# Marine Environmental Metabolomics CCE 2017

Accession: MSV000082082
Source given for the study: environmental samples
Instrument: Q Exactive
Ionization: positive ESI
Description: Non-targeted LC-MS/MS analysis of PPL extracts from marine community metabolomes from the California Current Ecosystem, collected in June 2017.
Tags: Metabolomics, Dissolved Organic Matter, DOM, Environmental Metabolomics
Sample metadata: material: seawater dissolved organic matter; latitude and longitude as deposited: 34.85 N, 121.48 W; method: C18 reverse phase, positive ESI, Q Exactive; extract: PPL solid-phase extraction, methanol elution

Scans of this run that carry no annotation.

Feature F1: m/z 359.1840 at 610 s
other peaks (below 25%):
81.0701	93.0699	95.0855	101.0598	105.0701	111.0442	115.0755	119.0857	121.1015	129.0542	133.1014	145.1016	157.1014	161.0964	171.1170	175.1117	185.1325	187.1115	211.1482	239.1427	257.1534	267.1383	267.1744	281.1537	299.1639	327.1953	341.2115
main peaks (above 25% of base peak):
359.1830

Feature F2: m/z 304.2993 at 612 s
other peaks (below 25%):
212.2375
main peaks (above 25% of base peak):
91.0543	304.2996

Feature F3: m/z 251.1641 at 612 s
other peaks (below 25%):
81.0702	93.0699	95.0855	105.0700	107.0857	109.1014	119.0857	121.1016	131.0856	133.1013	135.0809	135.1170	145.1011	149.0964	163.1116	167.0858	175.1124	191.1080	201.1278	223.0758	233.1530
main peaks (above 25% of base peak):
149.1329	159.1172	173.1327	177.1276	191.1436	219.1386	251.1642

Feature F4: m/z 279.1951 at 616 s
other peaks (below 25%):
81.0701	95.0856	107.0856	109.1012	119.0857	121.1012	131.0858	133.1012	135.0807	145.1013	149.0237	159.1173	163.1118	173.0965	173.1325	187.1120	187.1488	189.1278	191.1067	201.1640	205.1224	211.1485	219.1386	261.1854	279.1965
main peaks (above 25% of base peak):
219.1748	229.1590	247.1695

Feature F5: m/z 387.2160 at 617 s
other peaks (below 25%):
81.0703	93.0701	95.0856	105.0701	107.0855	109.0650	109.1014	119.0858	121.1013	131.0857	133.1015	143.0859	157.1015	159.0804	161.0969	171.1179	183.1169	185.1325	195.1180	209.1336	211.1486	225.1277	281.1545	309.1858	313.1793	327.1970	355.1908
main peaks (above 25% of base peak):
387.2151

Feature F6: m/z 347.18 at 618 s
other peaks (below 25%):
95.0859	105.0701	107.0856	109.1013	119.0854	121.1012	131.0857	133.1010	135.0805	145.1014	159.1172	161.0963	171.1172	173.1326	185.1324	201.1268	213.1273	227.1439	255.1391	269.1531	269.1903	287.1640	287.2000	297.1847	315.1588	329.2112
main peaks (above 25% of base peak):
315.1961	347.1833

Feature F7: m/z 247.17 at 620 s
other peaks (below 25%):
81.0700	93.0701	95.0856	105.0701	107.0858	117.0700	119.0859	121.1015	131.0857	133.1013	135.0806	135.1168	147.1172	163.1123	173.0964	173.1329	177.0914	187.1124	187.1488	191.1069	205.1226	219.1742	229.1587
main peaks (above 25% of base peak):
124.0872	145.1015	159.1172	201.1641	247.1696

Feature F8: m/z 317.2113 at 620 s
other peaks (below 25%):
81.0700	88.0759	93.0700	95.0859	105.0701	109.1014	119.0858	121.1014	135.0806	145.1015	157.1017	159.1170	169.1011	171.1171	173.0964	173.1329	183.1169	197.1330	211.1484	225.1277	257.1532	285.1844
main peaks (above 25% of base peak):
106.0864	107.0850	243.1391	285.1473	299.2003	317.2111

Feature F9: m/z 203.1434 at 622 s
other peaks (below 25%):
119.0858	133.1014	143.0856	145.1015	156.0936	157.1016	159.1175	161.0965	161.1328	170.1094
main peaks (above 25% of base peak):
185.1329	203.1435

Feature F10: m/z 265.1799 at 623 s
other peaks (below 25%):
81.0702	95.0857	105.0702	107.0857	119.0859	121.1013	123.1171	131.0857	133.1012	145.1017	147.1172	149.0593	151.0756	153.0912	165.0913	173.1331	177.0913	187.1488	189.1644	191.1072	205.1598	215.1439	265.1829
main peaks (above 25% of base peak):
109.1014	233.1541

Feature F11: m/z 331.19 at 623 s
other peaks (below 25%):
81.0701	93.0702	95.0858	105.0700	107.0857	109.1016	119.0857	121.1014	123.1172	133.1014	147.0803	157.1015	159.1170	171.1173	183.1172	197.1333	201.1276	211.1486	225.1280	239.1425	253.1585	257.1534	271.1695	299.1636	299.2006	313.1798	313.2151
main peaks (above 25% of base peak):
331.1889

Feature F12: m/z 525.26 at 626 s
other peaks (below 25%):
109.1012	459.2723	507.4148
main peaks (above 25% of base peak):
489.2838

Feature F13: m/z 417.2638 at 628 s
other peaks (below 25%):
81.0702	93.0700	105.0705	107.0856	109.1018	119.0858	121.1020	133.1015	145.1013	157.1024	169.1017	171.1173	173.0973	197.1334	209.1339	227.1443	227.1806	243.1753	271.1693	321.2204	325.2171	367.2287	381.2050
main peaks (above 25% of base peak):
95.0858	159.1174	215.1437	399.2545	417.2670

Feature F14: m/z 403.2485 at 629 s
other peaks (below 25%):
79.0546	91.0545	93.0700	105.0701	107.0858	109.0652	109.1014	119.0859	121.1014	123.0807	125.0601	131.0858	135.0805	137.0964	149.0966	151.0757	159.0809	177.0913	195.1020	199.1488	213.1116	371.2252	385.2386	403.2486
main peaks (above 25% of base peak):
95.0857	133.1014	161.1329	169.0863

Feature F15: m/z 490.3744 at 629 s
other peaks (below 25%):
86.0966	132.1022
main peaks (above 25% of base peak):
104.1072	490.3749

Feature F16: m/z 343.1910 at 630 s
other peaks (below 25%):
81.0702	95.0856	101.0598	105.0336	107.0859	109.0653	109.1015	121.1014	131.0859	133.1013	135.0807	145.1015	157.1015	163.0760	171.1172	195.1175	209.1334	213.1285	223.1483	237.1279	269.1529	283.1690	311.1970	325.2162	343.1889
main peaks (above 25% of base peak):
129.0548	241.1227	311.1641

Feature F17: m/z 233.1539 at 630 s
other peaks (below 25%):
81.0700	95.0859	105.0699	107.0858	109.1012	111.0443	119.0857	121.0650	121.1016	123.1169	131.0857	133.1013	145.1012	149.0966	159.1171	163.0757	173.0966	173.1329	177.0910	187.1117	187.1483	191.1432	201.1282	215.1434	215.1799	217.1588
main peaks (above 25% of base peak):
109.0287	233.1540

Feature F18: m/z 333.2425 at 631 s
other peaks (below 25%):
81.0702	95.0857	104.9681	105.0702	107.0859	109.1014	119.0857	121.1013	122.9785	131.0858	133.1013	143.0858	145.1016	157.1017	171.1170	173.1329	183.1172	195.1169	201.1282	203.1427	217.1232	297.2211	301.1794	333.2429
main peaks (above 25% of base peak):
85.1014	159.1172	185.1327	315.2319

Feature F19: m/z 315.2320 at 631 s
other peaks (below 25%):
121.1014	187.1120	199.1122	201.1278	213.1643
main peaks (above 25% of base peak):
81.0702	85.1014	95.0856	105.0703	119.0858	133.1012	143.0863	145.1017	157.1017	159.1173	161.1331	171.1169	173.1331	183.1170	185.1332	195.1171	199.1486	223.1490	255.1753	269.2261	283.1689	297.2204	315.2324

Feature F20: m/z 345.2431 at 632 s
other peaks (below 25%):
81.0701	93.0701	107.0856	119.0858	125.0964	131.0858	133.1014	145.1015	147.1172	161.1328	185.1326	197.1333	211.1487
main peaks (above 25% of base peak):
95.0857	97.1014	105.0701	109.1015	143.0859	157.1015	159.1173	171.1171	173.1326	183.1172	201.1279	285.1854	313.1791	327.2322	345.2434

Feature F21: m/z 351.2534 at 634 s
main peaks (above 25% of base peak):
81.0702	85.1015	93.0700	95.0492	95.0856	107.0859	109.1016	119.0859	121.1015	133.1015	143.0860	145.1014	147.1174	157.1015	159.1174	161.0964	161.1328	171.1175	173.1330	185.1325	189.1275	195.1175	197.1332	199.1122	213.1637	255.1748	301.2168	351.2518

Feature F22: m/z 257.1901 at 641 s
other peaks (below 25%):
93.0701	95.0857	105.0701	107.0857	119.0857	121.1014	123.0806	125.0963	147.1170	157.1015	159.1172	161.1328	162.1407	171.1171	173.0973	183.1171	187.1484	199.1483	201.1277	229.1954	239.1798
main peaks (above 25% of base peak):
131.0858	133.1014	135.1170	145.1014	173.1328	215.1799	257.1903

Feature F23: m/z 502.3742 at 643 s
other peaks (below 25%):
85.1015	87.0443	91.0544	93.0701	107.0856	109.1017	121.1012	123.0807	123.1168	135.0804	145.1023	147.0809	149.0965	163.1120	177.1129	209.1173	247.2063	271.1542	335.2583	447.3464	485.3498	502.3776
main peaks (above 25% of base peak):
89.0599	121.0650	133.0861	165.0915	291.2320	359.2075

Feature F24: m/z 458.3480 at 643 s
other peaks (below 25%):
81.0702	91.0544	93.0701	95.0856	107.0858	109.1013	119.0854	121.1013	123.1167	135.0805	135.1168	147.0805	149.0962	163.1122	177.1132	209.1174	222.0402	247.2059	426.2276	441.3229	447.3513
main peaks (above 25% of base peak):
85.1013	89.0599	121.0650	133.0862	165.0915	291.2325	315.1807

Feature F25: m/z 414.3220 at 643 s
other peaks (below 25%):
81.0700	85.1014	93.0701	95.0858	109.1015	121.1018	133.1013	135.0807	147.0807	209.1172	247.2056	291.2322	396.4208	397.2941
main peaks (above 25% of base peak):
89.0599	121.0651	133.0859	165.0913	271.1541

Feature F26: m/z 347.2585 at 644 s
other peaks (below 25%):
81.0702	93.0701	95.0857	97.1013	99.1171	105.0700	107.0856	109.1013	131.0858	133.1015	145.1015	161.1330	177.1278	183.1172	195.1169	201.1278	213.1281	213.1642
main peaks (above 25% of base peak):
119.0861	143.0858	157.1015	159.1172	171.1174	173.1328	185.1326	311.2371	329.2474	347.2585

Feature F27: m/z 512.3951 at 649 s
other peaks (below 25%):
81.0701	83.0857	95.0856	97.1014	107.0856	109.1014	121.1011	123.1169	124.1121	125.0964	127.1121	128.1436	135.0805	135.1171	153.0914	154.1230	169.1227	203.1283	280.2270	311.2573	338.2334	370.2593	512.3958
main peaks (above 25% of base peak):
142.1594	170.1180	186.1492	202.1440	279.2321

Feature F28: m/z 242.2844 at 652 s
other peaks (below 25%):
85.1015	88.0760	131.9742	223.9141
main peaks (above 25% of base peak):
242.2847

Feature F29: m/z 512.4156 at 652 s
other peaks (below 25%):
85.1014	87.0444	95.0856	97.1015	99.1169	107.0856	117.0912	142.1595	156.1752	170.1179	172.1340	177.1126	202.1444	257.2483	279.2307	311.2574	327.2032	447.3465	495.3915
main peaks (above 25% of base peak):
89.0599	133.0862

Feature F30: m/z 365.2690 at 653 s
other peaks (below 25%):
81.0702	95.0856	107.0855	119.0859	125.0964	131.0858	133.1014	145.1015	147.1174	157.1017	159.1172	161.1327	171.1172	183.1172	185.1329	187.1483	189.1269	191.1432	197.1327	199.1487	215.1439	217.1588	283.2425	311.2364	347.2606
main peaks (above 25% of base peak):
85.1014	173.1329	329.2480

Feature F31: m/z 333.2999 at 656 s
other peaks (below 25%):
107.0705	133.0861
main peaks (above 25% of base peak):
85.1014	89.0599	151.0968

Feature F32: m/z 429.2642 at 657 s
other peaks (below 25%):
81.0703	93.0700	95.0857	107.0858	109.1009	119.0859	123.1172	131.0862	133.1016	135.1175	145.1016	147.1172	161.0965	171.1172	173.1329	187.1478	189.1273	197.1330	211.1487	269.1538	309.1858	333.2210	361.2168	379.2279	397.2385
main peaks (above 25% of base peak):
121.1015	411.2524	429.2580

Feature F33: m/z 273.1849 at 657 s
other peaks (below 25%):
81.0705	85.0285	105.0701	107.0857	109.0651	119.0856	123.1171	125.0597	133.1012	135.1170	143.0859	151.0757	157.1008	161.0972	171.1183	173.1326	175.1479	187.1480	191.1432	203.1071	213.1261	213.1644	215.1439	231.1737	255.1367	255.1749
main peaks (above 25% of base peak):
149.0600	273.1865

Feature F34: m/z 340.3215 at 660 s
other peaks (below 25%):
93.0703	107.0857	111.0807	119.0858	121.1015	125.1328	133.1016	135.1172	137.1325	147.1171	149.1327	161.1327	175.1483	179.1435	189.1637	295.2991	323.2948
main peaks (above 25% of base peak):
81.0702	83.0858	95.0857	97.1014	109.1013	111.1170	123.1170	141.1278	287.2735	305.2842	340.3217

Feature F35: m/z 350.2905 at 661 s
other peaks (below 25%):
85.1014	87.0444	103.0755	107.0706	119.0704	133.0862	179.0918	333.3004
main peaks (above 25% of base peak):
89.0599	117.0548	151.0968

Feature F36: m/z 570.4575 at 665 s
other peaks (below 25%):
85.1014	87.0443	117.0910	177.1128	271.2644	371.2291	447.3503	553.4330
main peaks (above 25% of base peak):
89.0599	133.0861

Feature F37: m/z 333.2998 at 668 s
other peaks (below 25%):
83.0859	107.0707	133.0863	301.2138
main peaks (above 25% of base peak):
85.1015	89.0599	151.0969

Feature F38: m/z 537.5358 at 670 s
other peaks (below 25%):
299.3055	537.5355
main peaks (above 25% of base peak):
281.2951	282.2791

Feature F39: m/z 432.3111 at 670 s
other peaks (below 25%):
93.0701	95.0496	95.0857	98.0966	99.0805	107.0857	109.1014	113.0597	119.0858	121.1015	133.1010	135.1170	145.1013	147.0806	147.1170	149.0963	149.1327	151.1120	159.1172	163.1119	175.1487	179.1432	192.1389	193.1223	231.1751	396.2913
main peaks (above 25% of base peak):
414.3011	432.3113

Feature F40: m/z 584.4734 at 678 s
other peaks (below 25%):
85.1015	97.1015	177.1125	221.1380	285.2795	371.2271	567.4461
main peaks (above 25% of base peak):
89.0599	133.0862

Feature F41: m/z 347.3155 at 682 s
other peaks (below 25%):
85.1016	97.1013	107.0706	133.0860
main peaks (above 25% of base peak):
89.0599	151.0969

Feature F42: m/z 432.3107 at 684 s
other peaks (below 25%):
93.0701	95.0493	95.0858	98.0964	107.0857	109.1012	113.0599	119.0856	121.1014	133.1015	135.1168	147.0805	149.0962	149.1327	151.1120	159.1171	161.0961	163.1118	165.1277	179.1435	193.1227	213.1653	223.1692	291.2327	320.2570
main peaks (above 25% of base peak):
396.2918	414.3010	432.3124

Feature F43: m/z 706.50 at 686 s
other peaks (below 25%):
327.0782
main peaks (above 25% of base peak):
383.1412	439.2038	495.2668	551.3292	607.3925	663.4553

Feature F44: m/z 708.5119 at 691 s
other peaks (below 25%):
327.0782	440.2056	441.2096	496.2723	497.2723	553.3352	609.4035	665.4612
main peaks (above 25% of base peak):
383.1410	439.2041	495.2665	551.3292	607.3921	663.4548

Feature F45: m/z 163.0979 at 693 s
other peaks (below 25%):
79.0293	95.0604	97.0761	98.0716	120.0557
main peaks (above 25% of base peak):
81.0450	82.0528	122.0715	123.0792	136.0871	140.0821	163.0981

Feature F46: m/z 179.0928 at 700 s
other peaks (below 25%):
95.0606	96.0556	110.0717	120.0559	179.0932
main peaks (above 25% of base peak):
137.0824

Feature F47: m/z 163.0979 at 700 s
other peaks (below 25%):
79.0293	95.0605	97.0762	98.0714	121.0762
main peaks (above 25% of base peak):
81.0450	82.0528	122.0715	123.0793	136.0872	140.0821	163.0981

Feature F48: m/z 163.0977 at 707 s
other peaks (below 25%):
79.0295	95.0604	97.0762	98.0714	120.0559	121.0761	140.0820
main peaks (above 25% of base peak):
81.0450	82.0528	122.0714	123.0792	136.0871	163.0981

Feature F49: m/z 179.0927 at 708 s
other peaks (below 25%):
96.0556	110.0716	120.0557	161.0825	179.0930
main peaks (above 25% of base peak):
95.0605	137.0823

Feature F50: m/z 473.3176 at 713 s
other peaks (below 25%):
473.3185
main peaks (above 25% of base peak):
249.0677	305.1297	361.1933	417.2558

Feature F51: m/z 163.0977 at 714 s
other peaks (below 25%):
79.0295	95.0605	97.0761	98.0713	121.0761
main peaks (above 25% of base peak):
81.0450	82.0528	122.0715	123.0792	136.0871	140.0820	163.0981
